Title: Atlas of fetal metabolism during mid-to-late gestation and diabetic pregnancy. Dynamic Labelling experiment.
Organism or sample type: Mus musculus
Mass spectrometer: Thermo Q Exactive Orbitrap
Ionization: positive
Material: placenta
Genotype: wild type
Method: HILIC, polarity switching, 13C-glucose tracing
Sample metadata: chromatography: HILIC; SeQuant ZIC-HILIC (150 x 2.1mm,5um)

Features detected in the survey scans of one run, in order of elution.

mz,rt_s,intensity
170.0645,1521,3.9e3
255.2311,1521,3.4e3
97.0764,1521,3.2e3
187.0963,1521,3.2e3
211.0961,1521,2.7e3
277.1790,1521,2.7e3
99.0807,1525,3.0e3
318.2992,1525,3.0e3
369.3829,1525,2.7e3
112.1080,1528,4.0e4
199.0961,1528,3.9e3
120.0809,1528,2.8e3
95.0859,1531,1.0e5
198.0792,1531,2.8e3
212.1083,1535,5.9e3
112.1215,1535,5.1e3
196.0965,1535,2.9e3
284.1961,1535,2.8e3
328.2011,1538,3.4e3
112.1297,1538,3.1e3
242.2835,1538,3.0e3
294.1327,1538,2.4e3
202.2162,1541,1.9e4
139.0864,1541,3.8e3
95.0607,1545,8.0e4
144.9819,1545,6.3e4
149.1323,1545,3.5e3
217.1585,1545,3.3e3
81.0259,1545,3.1e3
184.1328,1545,3.0e3
421.1986,1545,2.5e3
112.1084,1548,4.4e4
212.1052,1548,1.4e4
228.2680,1548,5.4e3
155.1176,1548,3.1e3
318.1690,1548,2.8e3
95.0859,1551,9.9e4
171.1052,1551,3.9e3
193.1222,1551,2.5e3
277.1064,1551,2.2e3
438.3775,1555,3.3e3
253.2155,1555,3.0e3
149.0959,1555,2.8e3
168.1129,1555,2.6e3
196.1330,1555,2.5e3
388.2530,1555,2.5e3
90.0917,1558,5.5e4
212.1050,1558,1.7e4
409.2128,1558,2.6e3
159.0762,1558,2.5e3
144.9819,1561,5.7e4
146.1173,1561,3.4e3
246.2420,1561,2.7e3
254.1494,1561,2.6e3
176.1068,1565,3.6e3
224.0913,1565,3.0e3
151.0751,1565,2.9e3
131.0814,1565,2.8e3
143.0701,1565,2.5e3
429.0587,1568,3.0e4
214.2526,1568,4.0e3
422.1829,1568,3.7e3
113.1114,1568,3.2e3
113.0962,1572,3.2e3
400.8860,1572,2.9e3
277.1791,1572,2.9e3
146.0810,1572,2.9e3
170.0810,1572,2.8e3
187.2246,1575,1.2e4
222.1121,1575,3.6e3
238.1543,1575,3.3e3
284.1486,1575,2.9e3
263.0818,1575,2.4e3
112.1292,1575,2.4e3
158.1901,1578,8.0e3
212.0778,1578,3.9e3
270.1328,1578,3.1e3
486.2790,1578,2.9e3
167.1177,1578,2.8e3
194.0889,1578,2.6e3
174.1850,1582,5.4e3
96.0448,1582,3.3e3
90.0917,1588,6.0e4
109.1015,1588,5.0e4
112.1084,1588,4.2e4
250.9995,1588,4.2e3
98.0715,1588,4.2e3
313.3201,1588,3.0e3
202.1069,1588,3.0e3
265.1653,1588,2.9e3
137.0595,1588,2.8e3
186.2214,1591,9.7e4
112.1212,1591,4.5e3
134.0712,1591,3.7e3
137.0248,1591,3.1e3
258.1524,1591,3.0e3
505.2190,1591,3.0e3
278.9023,1591,2.9e3
171.1202,1595,4.6e3
148.1118,1595,3.2e3
130.0651,1595,3.0e3
198.1234,1595,2.3e3
253.2157,1598,3.1e3
128.1434,1598,2.9e3
95.0859,1601,1.0e5
308.1960,1601,4.2e3
255.2311,1601,3.8e3
213.1844,1601,3.8e3
615.9883,1601,3.3e3
130.0320,1601,3.1e3
72.0450,1601,2.5e3
185.1646,1601,2.5e3
95.0607,1605,8.8e4
90.0917,1605,6.0e4
482.4040,1605,3.9e3
178.0352,1605,3.5e3
421.1986,1605,3.3e3
279.1005,1605,3.1e3
452.3199,1605,2.6e3
284.1484,1608,2.7e3
150.0912,1611,3.8e3
318.2993,1611,2.9e3
159.1571,1611,2.6e3
318.1538,1615,3.3e3
388.2529,1615,3.2e3
155.0812,1615,2.6e3
334.1108,1618,4.3e3
318.1689,1618,3.6e3
210.9622,1618,2.7e3
336.1989,1618,2.7e3
95.0607,1621,8.6e4
112.1085,1621,4.4e4
112.1241,1621,5.6e3
262.1237,1621,3.5e3
276.1872,1621,2.8e3
222.0755,1621,2.4e3
88.0397,1625,2.8e3
90.0917,1628,6.6e4
130.0651,1628,3.3e3
278.2016,1628,3.3e3
344.8910,1628,3.2e3
99.0920,1628,3.1e3
144.9819,1632,5.6e4
212.1274,1632,3.8e3
112.0950,1632,2.9e3
165.1385,1632,2.8e3
140.0816,1632,2.7e3
95.0859,1635,1.1e5
104.0709,1635,1.0e5
146.1173,1635,4.3e3
253.1790,1635,2.9e3
95.0607,1638,8.9e4
228.0062,1638,2.9e3
153.0657,1641,3.3e3
254.1066,1645,4.9e3
253.2156,1645,2.8e3
460.0339,1645,2.6e3
144.9819,1648,5.9e4
212.0864,1648,1.9e4
277.1791,1648,4.3e3
200.1279,1648,4.1e3
227.0908,1648,3.3e3
73.0654,1648,3.2e3
229.1904,1648,2.9e3
120.0237,1648,2.8e3
184.0966,1648,2.7e3
212.0808,1652,8.4e3
141.1020,1655,4.4e3
163.1479,1655,2.4e3
130.1540,1661,1.3e4
211.0962,1661,3.1e3
95.0607,1671,8.6e4
